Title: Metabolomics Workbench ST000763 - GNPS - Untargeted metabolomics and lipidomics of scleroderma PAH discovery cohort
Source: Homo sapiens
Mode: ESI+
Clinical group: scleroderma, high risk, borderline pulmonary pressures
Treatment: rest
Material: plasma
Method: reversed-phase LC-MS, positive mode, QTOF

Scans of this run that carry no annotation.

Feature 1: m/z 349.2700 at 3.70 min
Product m/z	I
349.272	100
331.954	6
265.161	5
149.024	3
289.123	3
286.934	3
314.931	2
307.167	2
291.193	1
238.149	1

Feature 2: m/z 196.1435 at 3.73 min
Product m/z	I
154.978	100
113.951	88
196.143	57
154.099	37
112.049	21
69.962	12
71.943	11
73.032	6
113.982	6
54.946	5

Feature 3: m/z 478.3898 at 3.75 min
Product m/z	I
88.113	100
88.077	26
391.282	3

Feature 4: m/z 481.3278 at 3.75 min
Product m/z	I
327.288	100
481.325	26
169.027	11
88.111	9
413.258	9
361.013	8
316.928	8
71.088	6
83.087	5
300.991	5

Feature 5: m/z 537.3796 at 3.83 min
Product m/z	I
403.307	100
385.291	91
537.372	75
129.055	12
519.367	12
100.114	10
282.048	9
438.219	9
59.064	8
101.106	7

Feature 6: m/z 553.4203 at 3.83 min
Product m/z	I
553.417	100
59.063	11
517.445	9
454.344	9
535.470	7
493.342	5
100.114	5
377.188	5
495.302	4
88.114	4

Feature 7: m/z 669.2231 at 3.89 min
Product m/z	I
669.218	100
59.063	18
570.392	3
607.145	2
279.105	2
100.111	1
652.370	1
609.358	1
587.428	1
565.122	1

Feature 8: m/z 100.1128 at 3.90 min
Product m/z	I
55.057	100
83.087	72
100.114	60
53.041	4

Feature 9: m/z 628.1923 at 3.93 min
Product m/z	I
371.101	100
355.068	82
628.195	64
445.117	28
267.000	25
281.051	22
223.062	21
429.091	19
341.019	17
297.081	7

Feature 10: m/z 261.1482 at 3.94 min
Product m/z	I
98.976	100
160.035	27
141.004	25
140.003	23
158.996	22
159.999	22
99.979	20
220.056	19
201.026	17
201.060	14

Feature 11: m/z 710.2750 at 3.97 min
Product m/z	I
710.267	100
100.112	23
625.424	4
537.012	4
59.063	4
666.411	3
599.031	2
611.273	2
650.096	2
650.140	2

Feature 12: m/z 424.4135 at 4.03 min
Product m/z	I
325.286	100
100.113	70
424.415	68
239.149	38
407.345	28
308.262	25
208.176	21
89.059	15
323.173	13
325.342	11

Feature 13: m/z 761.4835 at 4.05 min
Product m/z	I
761.483	100
219.175	88
744.455	12
179.106	5
688.393	4
632.333	2

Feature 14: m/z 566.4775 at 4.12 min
Product m/z	I
369.351	100
479.373	46
88.113	21
419.353	12
461.356	6
391.316	3
161.131	3
279.196	3
307.232	3
215.180	2

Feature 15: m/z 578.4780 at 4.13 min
Product m/z	I
479.371	100
578.479	81
561.485	38
419.351	21
461.365	11
543.475	10
100.112	7
391.321	5
307.228	4
279.194	4

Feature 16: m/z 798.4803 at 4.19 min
Product m/z	I
798.476	100
391.283	44
780.544	21
149.023	9
184.072	9
699.360	7
279.156	6
780.581	4
167.032	3
431.220	3

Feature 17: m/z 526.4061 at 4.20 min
Product m/z	I
526.405	100
177.091	72
327.175	12
133.064	8
327.191	7
341.179	7
509.402	3
100.113	3
375.248	2
509.373	2

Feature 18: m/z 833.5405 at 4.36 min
Product m/z	I
833.542	100
704.391	16
219.174	12
816.517	10
760.445	9
686.384	5
542.293	5
686.357	4
362.170	3
524.284	3

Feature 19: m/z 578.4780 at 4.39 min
Product m/z	I
561.485	100
543.474	28
479.372	25
419.352	15
461.358	8
525.468	8
100.113	7
279.232	4
449.361	4
307.267	3

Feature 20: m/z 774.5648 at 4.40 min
Product m/z	I
756.550	100
774.557	98
184.073	24

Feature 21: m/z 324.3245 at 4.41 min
Product m/z	I
279.097	100
223.104	77
201.048	44
282.185	29
139.013	29
282.173	26
100.109	24
181.096	23
265.125	23
84.082	22

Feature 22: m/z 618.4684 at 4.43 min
Product m/z	I
618.469	100
100.112	27
519.372	8
385.296	6
559.177	5
601.415	4
601.429	3
574.270	2
558.333	1
135.079	1

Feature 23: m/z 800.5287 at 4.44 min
Product m/z	I
782.568	100
184.072	19

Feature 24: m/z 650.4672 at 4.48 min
Product m/z	I
650.471	100
184.072	30
605.311	18
220.082	10
202.071	2
648.405	2
590.352	2
605.362	1
399.149	1
633.341	1

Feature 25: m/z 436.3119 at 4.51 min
Product m/z	I
419.165	100
391.283	31
149.023	29
376.287	10
279.157	7
167.035	5
418.162	5
419.313	4
261.149	3
419.383	3

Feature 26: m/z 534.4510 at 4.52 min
Product m/z	I
534.453	100
435.339	74
433.155	70
439.126	27
100.113	19
397.043	19
362.196	18
417.159	13
336.194	12
418.176	10

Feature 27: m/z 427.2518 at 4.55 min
Product m/z	I
427.251	100
179.000	36
164.986	17
247.060	13
100.112	6
329.143	5
261.080	5
101.117	3
409.267	3
88.072	1

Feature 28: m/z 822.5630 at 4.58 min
Product m/z	I
822.558	100
804.551	61
184.072	15
763.451	1

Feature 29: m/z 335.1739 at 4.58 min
Product m/z	I
335.178	100
271.207	36
223.054	15
243.177	13
279.108	13
283.150	7
159.082	7
57.074	6
215.146	6
256.180	4

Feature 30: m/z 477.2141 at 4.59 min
Product m/z	I
417.159	100
335.177	55
361.097	38
279.114	30
271.206	19
223.052	18
305.034	18
215.143	12
477.218	7
243.175	5

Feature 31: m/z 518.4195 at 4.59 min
Product m/z	I
518.421	100
100.113	52
473.318	16
361.192	12
417.160	12
417.261	9
83.087	5
305.127	3
102.092	2
55.057	1

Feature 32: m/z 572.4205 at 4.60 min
Product m/z	I
572.422	100
417.160	20
473.316	14
417.258	9
100.112	8
335.179	7
361.195	7
361.090	5
451.355	4
271.205	3

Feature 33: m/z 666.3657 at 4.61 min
Product m/z	I
621.309	100
666.366	97
509.185	12
565.247	9
453.124	3
433.151	3
335.177	2

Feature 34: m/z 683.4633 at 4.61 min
Product m/z	I
623.317	100
622.315	14
567.256	14
511.192	11
510.185	7
566.253	5
624.437	4
621.309	4
509.186	3
455.128	3

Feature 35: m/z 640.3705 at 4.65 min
Product m/z	I
623.315	100
567.253	29
511.191	26
510.188	16
566.251	8
455.129	7
622.314	6
454.126	6
336.181	5
337.184	4

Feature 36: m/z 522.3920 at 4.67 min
Product m/z	I
522.387	100
350.377	29
504.382	14
368.386	9
184.069	4
350.399	3
323.239	2
89.057	1
142.027	1
368.361	1

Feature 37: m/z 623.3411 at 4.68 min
Product m/z	I
511.191	100
567.253	81
510.187	41
455.126	26
454.124	20
566.249	20
223.052	16
336.180	14
224.055	13
280.117	13

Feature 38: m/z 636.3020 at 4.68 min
Product m/z	I
621.304	100
509.179	33
565.231	27
619.287	25
621.325	16
619.310	13
565.194	10
623.313	4

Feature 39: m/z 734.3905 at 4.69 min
Product m/z	I
734.393	100
621.310	93
565.245	10
114.091	9
184.074	4
509.172	3
509.194	2
618.181	2
279.121	2

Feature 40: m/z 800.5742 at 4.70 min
Product m/z	I
782.563	100
800.572	87
184.072	23
621.301	3
180.149	2

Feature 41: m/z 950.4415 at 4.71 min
Product m/z	I
621.308	100
638.335	36
565.247	5
565.228	5
643.296	5
509.182	5
622.314	4
565.270	4
802.335	3
643.281	3

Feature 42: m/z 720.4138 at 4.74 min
Product m/z	I
720.412	100
621.310	29
100.113	22
83.088	3
718.109	3
509.185	2
565.247	2
55.058	1
184.074	1

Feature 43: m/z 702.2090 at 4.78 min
Product m/z	I
702.214	100
355.070	52
371.101	48
429.088	37
445.121	36
341.018	23
281.051	13
223.064	13
667.172	12
266.998	10

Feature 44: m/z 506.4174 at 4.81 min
Product m/z	I
88.113	100
88.077	60
471.227	9
100.112	5
419.313	3
489.408	3
489.228	3
377.090	3
116.105	2
407.230	2

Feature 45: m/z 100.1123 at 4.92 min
Product m/z	I
55.058	100
83.087	70
100.114	50
53.042	4

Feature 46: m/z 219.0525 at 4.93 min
Product m/z	I
98.977	100
159.032	35
158.996	27
54.988	9
219.053	7
142.050	3
200.928	3
161.048	2

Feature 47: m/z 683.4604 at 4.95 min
Product m/z	I
683.458	100
623.315	34
610.263	10
567.256	7
510.210	5
681.366	4
59.063	4
622.306	3
271.210	2
494.384	2

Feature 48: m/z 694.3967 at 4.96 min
Product m/z	I
694.396	100
579.535	39
74.099	6
692.199	1

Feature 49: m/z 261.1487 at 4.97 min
Product m/z	I
98.976	100
141.002	28
160.001	27
160.037	24
159.033	17
140.001	16
201.019	14
201.064	13
99.980	12
244.128	12

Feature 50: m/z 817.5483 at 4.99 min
Product m/z	I
817.545	100
688.394	45
219.174	28
744.456	22
800.517	19
632.332	13
179.106	12
526.291	12
470.228	11
582.350	7

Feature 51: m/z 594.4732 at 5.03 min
Product m/z	I
594.467	100
100.112	18
477.386	16
381.322	6
493.271	5
83.087	4
171.069	2
71.088	2
457.018	2

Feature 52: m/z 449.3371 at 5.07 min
Product m/z	I
449.340	100
59.063	48
350.343	15
366.209	10
100.112	2
389.342	1
366.181	1
84.082	1

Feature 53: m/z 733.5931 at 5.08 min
Product m/z	I
675.544	100
184.073	28
733.597	17

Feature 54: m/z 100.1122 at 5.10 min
Product m/z	I
55.058	100
83.088	65
100.114	53
53.042	4

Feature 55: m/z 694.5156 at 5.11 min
Product m/z	I
694.514	100
579.531	37
664.980	7
474.462	5
492.480	5
448.789	3
654.413	2
492.459	2
280.265	2
74.096	1

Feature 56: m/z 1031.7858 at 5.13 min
Product m/z	I
1031.780	100
694.520	11
697.531	8
698.511	2
429.375	2
537.404	1

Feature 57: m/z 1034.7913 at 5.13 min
Product m/z	I
697.523	100
1034.787	53
638.462	13
638.441	12
698.524	8
638.421	3
514.452	2

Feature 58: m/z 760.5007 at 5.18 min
Product m/z	I
702.562	100
184.073	36
701.561	9
185.077	4

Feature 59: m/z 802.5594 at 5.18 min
Product m/z	I
784.586	100
184.073	26
740.514	9
723.537	3
504.297	2

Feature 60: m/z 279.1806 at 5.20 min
Product m/z	I
98.976	100
149.023	96
201.046	72
159.033	68
158.996	58
219.091	17
219.054	16
173.050	10
219.016	9
205.087	8
